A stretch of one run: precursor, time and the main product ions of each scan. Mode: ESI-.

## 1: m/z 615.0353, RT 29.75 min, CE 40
mz,intensity
120.9883,54
142.9899,47
154.9910,53
184.9991,54
219.0011,93
245.0017,66
255.0275,59
274.9749,56
285.0291,68
301.0096,100
302.0139,50
313.0100,66
352.9787,55
356.9723,86
364.9790,85
367.0118,72
385.0078,56
392.9966,66
408.9857,60
430.9761,61
474.9946,51
491.0171,51

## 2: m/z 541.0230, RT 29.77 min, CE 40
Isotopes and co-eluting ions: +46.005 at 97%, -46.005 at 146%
mz,intensity
104.9969,100
228.9863,47
234.9872,33
238.9932,59
257.0517,29
262.9951,65
274.0246,68
278.9868,72
291.0043,29
294.9669,87
306.9989,43
308.9827,28
323.9924,40
326.9877,66
336.9827,42
346.9727,49
357.0002,77
361.0151,43
366.9922,38
377.0451,35
402.9604,100
413.0287,46

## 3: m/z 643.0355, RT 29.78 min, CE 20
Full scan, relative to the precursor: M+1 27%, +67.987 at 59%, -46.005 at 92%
mz,intensity
112.9839,76
171.0032,37
247.0017,33
271.0146,41
273.0131,45
314.9939,65
317.0003,37
329.0260,29
344.9943,31
351.9982,28
369.0001,47
379.7708,29
401.0012,36
411.0162,60
418.9933,39
458.9615,49
478.9914,100
487.0400,47
502.9562,44
523.0129,34
538.9996,42
583.0025,31

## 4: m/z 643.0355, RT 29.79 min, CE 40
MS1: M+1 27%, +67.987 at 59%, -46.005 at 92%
mz,intensity
112.9845,100
191.0104,45
208.9819,48
256.9818,57
268.9890,62
308.0074,66
318.9937,66
329.0014,32
342.9826,29
351.9850,43
367.0049,54
370.9835,48
373.9393,56
378.9973,39
389.0128,54
391.9797,56
396.0145,39
398.9824,80
403.0015,72
419.0045,47
458.9793,33
473.5394,48

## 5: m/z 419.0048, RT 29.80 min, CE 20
mz,intensity
139.0013,50
142.9887,74
174.9854,39
198.9972,97
232.9804,41
235.0005,30
252.9900,56
254.9901,58
255.0149,47
255.9812,14
257.0179,63
261.7101,9
275.0090,37
276.9848,39
288.9920,100
317.0413,52
324.2058,10
339.0014,20
350.9851,29
357.8485,39
358.9866,31
378.9977,71

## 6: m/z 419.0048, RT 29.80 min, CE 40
mz,intensity
109.0203,8
143.0710,29
178.9934,49
185.0029,43
188.9969,100
189.1644,8
202.9926,87
205.0074,60
205.0361,10
208.9200,16
216.9704,59
259.3263,13
262.9897,10
283.1225,9
293.2563,16
295.9353,8
302.9966,25
313.7314,10
328.9760,62
342.9717,53
343.0068,11
381.8586,13

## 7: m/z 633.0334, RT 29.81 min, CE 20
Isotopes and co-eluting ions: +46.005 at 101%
mz,intensity
194.9740,36
296.9968,30
304.9582,52
306.9767,62
306.9999,32
322.0088,51
358.9908,29
388.9788,49
399.0059,55
406.9973,33
408.9899,31
428.9936,100
438.9818,53
442.0079,41
445.0210,29
448.9956,73
450.0135,30
450.9811,37
536.0422,36
546.2421,50
555.0092,34
593.0223,36

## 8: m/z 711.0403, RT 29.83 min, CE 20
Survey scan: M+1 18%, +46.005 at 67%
mz,intensity
112.9815,56
126.9945,46
180.9835,100
194.9904,35
200.9274,86
238.9879,44
273.0927,47
346.9960,41
354.9818,45
369.0336,87
380.9111,38
390.9990,48
394.9696,49
438.9969,43
443.0280,66
450.9411,54
461.2786,32
527.0227,52
551.5945,35
593.0765,49
665.2177,45
693.0923,75

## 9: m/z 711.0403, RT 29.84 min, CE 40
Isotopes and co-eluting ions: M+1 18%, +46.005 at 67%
mz,intensity
188.9931,63
224.9737,69
242.9855,75
256.9824,89
278.9814,72
288.0140,100
302.9768,71
319.0315,31
334.9908,31
344.0025,33
384.9904,77
403.1472,34
416.9819,60
429.0166,64
437.0067,44
443.9595,64
446.9935,33
467.0293,48
477.0046,35
481.0047,50
546.9913,54
670.0215,65

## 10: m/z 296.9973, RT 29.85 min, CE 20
mz,intensity
114.1431,4
121.0097,30
140.9951,57
171.0934,5
192.8015,4
193.2121,5
194.0006,6
210.9550,11
226.7954,4
228.9918,100
232.1569,4
239.2128,13
243.1922,5
247.9047,5
259.8304,6
259.9814,8
271.0853,6
271.9675,10
277.0023,74
287.7335,6

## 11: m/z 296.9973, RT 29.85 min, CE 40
mz,intensity
100.0191,5
102.9975,31
104.8607,12
140.9964,56
142.8480,6
160.8555,7
176.9924,100
197.9820,5
201.7963,5
202.9785,6
228.9901,28
243.0946,5
257.1641,15
257.1866,9
257.2317,45
278.3168,5
283.7546,5

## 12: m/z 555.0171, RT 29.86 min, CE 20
mz,intensity
112.9862,85
140.9978,97
145.0091,85
209.0016,38
224.0426,41
227.0188,31
250.9594,31
255.9873,57
318.9970,94
346.9910,45
351.0011,61
359.0038,33
360.9692,35
382.9919,65
390.9800,100
391.0217,67
403.0370,47
417.0262,62
417.9692,62
432.9997,67
442.0693,47
485.0246,67

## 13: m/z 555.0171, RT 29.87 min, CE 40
mz,intensity
116.9941,29
149.0015,65
186.9784,49
202.9934,43
205.0248,44
252.9833,40
266.9839,60
269.0059,67
273.9951,42
287.0141,75
293.0715,46
300.9934,100
307.9842,59
310.0045,94
318.9947,83
324.9889,32
340.9837,44
361.0065,43
366.9932,28
391.9880,26
414.9972,54
528.2269,76

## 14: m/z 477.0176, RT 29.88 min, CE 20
mz,intensity
148.9823,52
155.0137,100
170.9854,61
214.9905,65
257.0268,40
270.9892,14
277.0095,25
283.0146,50
292.9795,16
299.0172,35
304.9769,65
312.9845,72
313.2387,27
324.9899,48
328.9806,45
336.9564,18
342.9863,41
354.9713,44
368.9868,44
401.0697,15
415.0120,28
417.0169,81

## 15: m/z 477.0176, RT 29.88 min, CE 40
mz,intensity
105.9995,14
120.9996,6
144.9928,77
156.8358,6
197.0811,6
240.0139,57
242.9820,39
244.9907,74
248.9972,96
250.8254,6
264.2540,9
278.0965,7
302.9810,31
311.3095,6
321.2267,6
325.7539,12
326.9799,47
350.2629,7
376.9846,100
395.2853,13
417.7766,7
457.9463,57

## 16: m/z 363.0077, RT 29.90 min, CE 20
mz,intensity
105.0281,7
108.9929,87
126.8512,7
132.8930,8
137.8848,12
138.8950,19
170.0309,8
175.1463,8
176.8206,16
189.8201,7
215.0117,100
218.9929,35
259.9537,9
266.2795,11
283.0348,11
290.2926,7
303.0107,7
304.0949,8
307.7618,8
319.1674,8
323.3925,10
353.3865,10

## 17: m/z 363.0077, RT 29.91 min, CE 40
mz,intensity
101.9792,8
102.9787,6
106.8495,8
143.9054,6
171.8309,10
188.8012,5
190.9922,100
206.9844,73
207.0107,8
207.0459,4
207.1855,11
213.8795,9
227.7607,10
256.9840,58
257.0414,6
286.2903,5
303.2467,8
317.1767,5
326.3315,4
326.7335,7
333.9815,5
337.2617,7

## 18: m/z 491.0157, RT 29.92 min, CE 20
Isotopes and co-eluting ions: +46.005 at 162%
mz,intensity
116.8595,14
128.9926,77
168.8093,22
250.0002,24
254.9162,20
254.9833,62
257.1368,29
272.9915,27
289.0092,40
296.0040,46
318.9819,16
324.9951,17
332.0032,34
354.9960,27
355.0178,33
359.0246,27
362.9814,25
365.0034,47
385.0097,100
387.6689,18
427.0160,27
473.0471,32

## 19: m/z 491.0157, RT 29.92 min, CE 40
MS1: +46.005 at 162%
mz,intensity
106.9952,56
129.8401,11
173.0005,100
192.7822,7
227.0105,50
236.7540,82
252.9939,37
255.2942,9
262.9754,58
266.9851,22
279.0016,71
297.9790,50
314.9831,73
339.7820,8
365.2488,22
368.9992,19
374.1528,7
384.7250,67
386.9915,9
410.9843,23
457.3510,8
460.3599,8

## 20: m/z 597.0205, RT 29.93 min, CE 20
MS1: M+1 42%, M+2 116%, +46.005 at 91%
mz,intensity
130.9924,60
144.9889,83
169.0101,72
185.0250,79
237.0087,98
291.0092,85
299.0070,46
319.0003,56
343.0795,44
359.0169,49
370.0235,100
373.0316,52
394.9867,44
404.9975,60
405.0180,65
429.0081,61
433.0219,59
434.9796,83
440.9808,51
470.9866,58
491.0124,56
492.0618,62

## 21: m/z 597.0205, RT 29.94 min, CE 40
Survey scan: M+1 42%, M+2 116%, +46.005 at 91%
mz,intensity
125.9945,86
181.0059,43
219.0057,38
239.9995,29
252.0012,75
255.0005,64
266.0339,62
279.0058,26
296.9948,31
300.9865,32
304.9559,27
308.9851,38
324.9767,29
326.9849,40
341.9852,39
353.0007,45
354.9792,100
384.9859,61
399.9920,29
412.9857,42
453.0122,36
557.0196,33

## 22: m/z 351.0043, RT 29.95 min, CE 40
mz,intensity
104.9958,100
117.9935,26
124.0901,8
128.9350,12
128.9941,35
178.9938,52
198.7851,7
201.8112,14
214.9946,74
246.7783,13
254.0846,24
264.7120,16
275.8688,12
290.9857,32
323.6864,10
329.3279,7
331.1411,11
336.8389,20
338.0539,8
339.3269,14
340.8403,12
341.7652,7

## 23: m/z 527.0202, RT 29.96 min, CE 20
mz,intensity
112.9834,41
157.2013,33
230.9917,100
231.0446,30
297.0129,82
297.2081,18
302.9808,43
305.0005,84
309.0333,20
321.0152,38
332.9979,25
342.9967,46
347.0011,47
349.6970,13
353.0009,50
380.9695,82
380.9982,77
406.9892,52
434.9844,35
441.0341,60
461.0009,74
482.2419,59

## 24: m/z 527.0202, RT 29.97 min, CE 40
mz,intensity
120.9901,94
167.1059,20
176.9998,42
204.9933,32
244.9738,28
247.9900,14
264.9844,93
277.0654,16
279.0004,100
302.9825,83
314.9949,45
332.9986,34
348.1798,60
358.1540,14
395.1664,14
397.1870,15
402.9944,81
420.1043,20
420.9128,25
430.0815,14
436.9747,59
506.2602,24

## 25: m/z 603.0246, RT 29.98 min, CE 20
mz,intensity
112.9860,90
113.0259,44
165.9879,70
185.0285,95
225.0276,50
231.7476,38
232.9846,50
263.0127,40
290.9761,47
322.9447,89
339.0076,46
354.9748,100
371.0264,83
380.9864,88
413.0059,50
419.0383,42
429.9895,59
439.0572,41
461.0089,38
478.9973,47
512.4833,44
564.9941,82

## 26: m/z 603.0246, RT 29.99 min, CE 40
mz,intensity
210.9726,50
266.0089,32
276.9786,58
279.0229,39
286.9860,36
292.2769,17
302.9869,37
326.0077,100
326.9996,28
330.9958,24
342.9820,34
349.0020,12
349.9780,55
350.9805,27
358.9792,52
361.0038,16
362.9822,96
364.0059,29
379.0183,11
380.0092,32
419.1392,16
528.9765,11

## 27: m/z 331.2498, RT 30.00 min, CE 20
mz,intensity
105.8885,7
143.1070,56
163.8189,7
167.0925,5
168.9904,10
170.0219,6
172.9101,6
184.0401,5
191.0003,5
192.0588,5
194.8781,5
199.1343,100
212.8791,5
221.9781,5
226.1310,5
256.8575,7
294.8239,9
304.9990,6
310.3410,5
310.8190,6
313.2349,66
328.2876,10

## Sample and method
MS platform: Agilent 6560 Ion Mobility
Run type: pooled QC
Method: negative mode, DDA, reversed phase lipidomics
Sample: chromatography: Reversed phase; Thermo Hypersil GOLD aQ (100 x 2.1mm,1.9um); material: Kidney
Data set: Hypertonic stress promotes intracellular lipid accumulation via glutamine anaplerosis
